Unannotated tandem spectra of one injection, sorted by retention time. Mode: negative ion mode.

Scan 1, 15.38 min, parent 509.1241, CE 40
92.081[72],92.088[30],99.926[100],114.917[14],158.064[13],176.897[14],177.904[22],177.939[23],179.917[13],293.336[14],396.484[16],509.124[34]

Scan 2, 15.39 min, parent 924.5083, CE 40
92.083[2],99.926[8],114.934[3],116.928[100],379.946[2],576.833[3],821.155[2],915.536[2]

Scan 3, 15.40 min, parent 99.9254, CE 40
74.933[1],83.931[1],97.931[8],99.926[100]

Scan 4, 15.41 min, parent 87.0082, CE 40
73.398[27],87.008[100]

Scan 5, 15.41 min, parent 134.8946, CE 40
99.926[7],134.895[100]

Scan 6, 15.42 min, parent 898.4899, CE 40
92.084[7],99.926[7],116.929[100]

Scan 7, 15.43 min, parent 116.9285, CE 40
92.084[3],99.926[37],100.926[1],116.929[100]

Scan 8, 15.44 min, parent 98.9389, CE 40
97.931[58],98.025[3],98.907[8],98.939[100],98.972[4],99.009[2],99.020[4]

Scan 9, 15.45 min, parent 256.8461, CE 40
99.926[8],116.929[100]

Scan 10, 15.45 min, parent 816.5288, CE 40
92.084[33],148.102[22],149.102[23],255.233[100],279.233[25],300.152[27],303.233[82],320.687[23],517.436[22],601.298[21],641.883[23],766.538[29]

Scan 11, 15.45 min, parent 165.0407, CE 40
56.946[6],66.009[7],93.001[11],117.962[6],149.010[100],165.040[12]

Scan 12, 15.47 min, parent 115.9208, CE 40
97.931[9],99.926[100]

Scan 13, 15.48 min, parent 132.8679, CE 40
65.014[2],71.061[1],79.091[1],92.082[1],132.868[100]

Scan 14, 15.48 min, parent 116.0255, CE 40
99.926[100]

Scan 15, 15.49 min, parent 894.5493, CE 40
92.085[17],111.852[11],112.986[100],174.961[12],194.106[10],390.290[13],509.764[12]

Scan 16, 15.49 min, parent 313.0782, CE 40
72.080[4],74.990[29],91.022[100],92.083[48],93.001[41],116.929[6],139.938[4],236.898[5]

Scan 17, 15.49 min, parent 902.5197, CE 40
99.925[7],116.929[100],214.995[2],610.701[2],624.082[3]

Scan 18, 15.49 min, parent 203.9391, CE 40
53.615[10],56.962[10],104.737[11],106.041[100],112.357[9]

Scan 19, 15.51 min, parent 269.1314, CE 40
62.963[100],92.084[23],146.845[10],217.866[13],240.268[10],248.912[11],269.134[12]

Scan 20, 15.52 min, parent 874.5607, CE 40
88.014[6],116.929[100],175.221[6],347.661[8],375.766[7],679.105[7]

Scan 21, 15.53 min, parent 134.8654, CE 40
99.926[32],134.866[100]

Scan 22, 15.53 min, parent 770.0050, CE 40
92.084[7],99.925[6],100.933[86],115.921[100],116.929[4],144.924[18]

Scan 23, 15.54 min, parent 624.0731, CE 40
65.998[74],87.895[68],119.003[59],129.910[60],142.067[58],161.017[70],245.997[100],290.059[88],309.009[61],331.899[68],405.807[66],604.067[86]

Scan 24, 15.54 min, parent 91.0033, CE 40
50.033[46],65.014[100]

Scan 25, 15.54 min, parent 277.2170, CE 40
54.055[7],59.013[8],89.105[7],92.084[65],125.953[7],160.001[7],164.020[7],277.218[100]

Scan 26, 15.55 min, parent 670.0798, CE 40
82.948[22],92.081[24],92.086[23],150.839[23],161.018[27],290.055[29],295.949[22],345.768[24],453.758[21],624.071[100]

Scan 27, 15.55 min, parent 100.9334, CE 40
83.930[1],100.933[100]

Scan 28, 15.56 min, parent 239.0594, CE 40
74.990[14],91.022[17],92.085[4],93.001[17],115.921[2],116.928[4],149.010[7],223.029[100]

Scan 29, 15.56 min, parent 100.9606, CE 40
83.930[5],100.961[100]

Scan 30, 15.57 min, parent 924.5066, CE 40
92.084[9],99.925[8],116.929[100]

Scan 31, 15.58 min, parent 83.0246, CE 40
66.959[1],68.001[3],83.025[100]

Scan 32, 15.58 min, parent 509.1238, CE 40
92.085[29],99.926[100],130.918[29],141.924[27],177.903[28],177.941[38],186.227[23],477.188[28],509.125[97]

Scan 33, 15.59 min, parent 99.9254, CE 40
50.060[1],92.084[1],97.931[7],99.926[100]

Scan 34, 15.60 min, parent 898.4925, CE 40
99.926[8],116.929[100]

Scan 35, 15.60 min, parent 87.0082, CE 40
50.523[20],56.870[19],87.008[100]

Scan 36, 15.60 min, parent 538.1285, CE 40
69.978[21],92.086[28],99.926[100],102.928[33],307.745[24],473.692[26]

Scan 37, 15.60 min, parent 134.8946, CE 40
99.926[7],134.895[100]

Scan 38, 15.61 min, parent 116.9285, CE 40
92.084[2],99.926[36],100.926[1],116.929[100]

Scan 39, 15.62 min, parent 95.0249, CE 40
51.040[10],68.014[19],72.899[11],76.969[12],79.957[95],95.025[100]

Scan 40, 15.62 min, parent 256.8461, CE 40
99.926[10],116.929[100]

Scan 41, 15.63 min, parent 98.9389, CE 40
71.013[2],78.959[3],98.939[100]

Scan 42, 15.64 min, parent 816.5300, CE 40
78.959[24],255.234[100],267.981[24],289.062[24],303.235[49],335.861[29],693.159[29],751.649[28]

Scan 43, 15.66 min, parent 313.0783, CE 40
59.967[3],74.990[45],91.022[100],92.083[15],93.001[41],116.928[2]

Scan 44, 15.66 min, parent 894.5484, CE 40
92.085[11],99.125[11],100.084[13],112.986[100],175.044[12],682.118[13],757.926[12],877.240[13]

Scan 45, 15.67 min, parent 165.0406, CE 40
55.021[3],66.009[6],72.896[3],74.990[11],92.085[4],93.001[5],96.969[5],103.966[3],116.929[3],149.010[100],165.042[13]

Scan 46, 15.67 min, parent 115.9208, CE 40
97.931[7],99.926[100]

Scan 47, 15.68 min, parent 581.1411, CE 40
74.990[9],83.998[7],91.021[30],92.084[100],149.009[12],185.106[8],223.029[62],270.271[10],345.728[8],402.724[9],423.196[9],494.253[9]

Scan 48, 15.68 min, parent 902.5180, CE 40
87.938[2],99.926[6],116.928[100],151.917[3],221.279[3],376.922[3],521.523[3],547.523[3]

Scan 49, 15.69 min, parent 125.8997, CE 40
75.124[9],85.303[8],102.442[9],114.478[7],125.900[100]

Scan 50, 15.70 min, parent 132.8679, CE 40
65.014[1],97.931[3],106.041[1],115.921[1],132.868[100]

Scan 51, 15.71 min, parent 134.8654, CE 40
99.926[64],134.866[100]

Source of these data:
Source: Canis lupus familiaris
Instrument: Thermo Q Exactive Orbitrap
Run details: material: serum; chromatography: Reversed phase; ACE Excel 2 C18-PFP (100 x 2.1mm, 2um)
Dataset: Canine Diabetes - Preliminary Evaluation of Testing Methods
